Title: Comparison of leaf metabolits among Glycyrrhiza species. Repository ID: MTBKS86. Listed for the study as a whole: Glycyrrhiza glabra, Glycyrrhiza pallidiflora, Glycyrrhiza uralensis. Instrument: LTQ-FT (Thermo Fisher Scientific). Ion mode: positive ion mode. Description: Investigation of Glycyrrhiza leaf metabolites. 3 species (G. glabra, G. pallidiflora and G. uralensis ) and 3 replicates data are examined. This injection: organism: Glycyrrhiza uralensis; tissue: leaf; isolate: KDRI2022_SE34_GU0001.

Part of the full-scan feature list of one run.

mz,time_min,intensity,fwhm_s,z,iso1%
823.267,36.09,1.7e4,17,-,-
828.276,36.12,7.0e4,7,1,33
828.248,36.12,6.7e4,7,1,43
811.224,36.12,5.5e4,7,1,45
811.251,36.12,5.0e4,7,-,-
1205.560,36.12,2.9e4,9,-,-
833.231,36.12,2.6e4,13,-,-
533.130,36.12,2.3e4,6,-,-
713.336,36.12,2.0e4,28,-,-
835.301,36.12,1.8e4,7,-,-
972.409,36.15,7.2e4,8,-,-
631.276,36.15,4.1e4,13,1,30
977.365,36.15,3.7e4,7,-,-
731.347,36.15,2.8e4,19,-,-
494.239,36.15,2.6e4,8,-,-
513.233,36.15,2.2e4,9,-,-
504.208,36.15,2.0e4,9,-,-
666.240,36.19,6.1e4,9,-,-
671.195,36.19,4.7e4,9,-,-
466.265,36.19,2.9e4,9,-,-
631.177,36.19,2.0e4,7,-,-
535.215,36.22,4.6e4,11,-,-
530.260,36.22,4.0e4,13,-,-
721.220,36.22,2.5e4,15,-,-
380.032,36.24,8.0e4,21,1,20
973.502,36.24,3.5e4,7,-,-
378.032,36.24,3.3e4,235,-,-
1058.334,36.24,3.2e4,11,-,-
1058.381,36.24,3.2e4,15,-,-
726.392,36.24,2.9e4,24,-,-
1041.383,36.24,2.9e4,13,-,-
879.278,36.24,2.4e4,7,1,46
431.228,36.24,1.9e4,11,-,-
1063.288,36.24,1.7e4,5,-,-
527.228,36.27,9.6e4,7,1,19
522.273,36.27,6.4e4,7,1,30
487.238,36.27,4.8e4,7,-,-
263.623,36.27,3.5e4,7,-,-
505.247,36.27,3.2e4,7,-,-
263.618,36.27,3.1e4,7,-,-
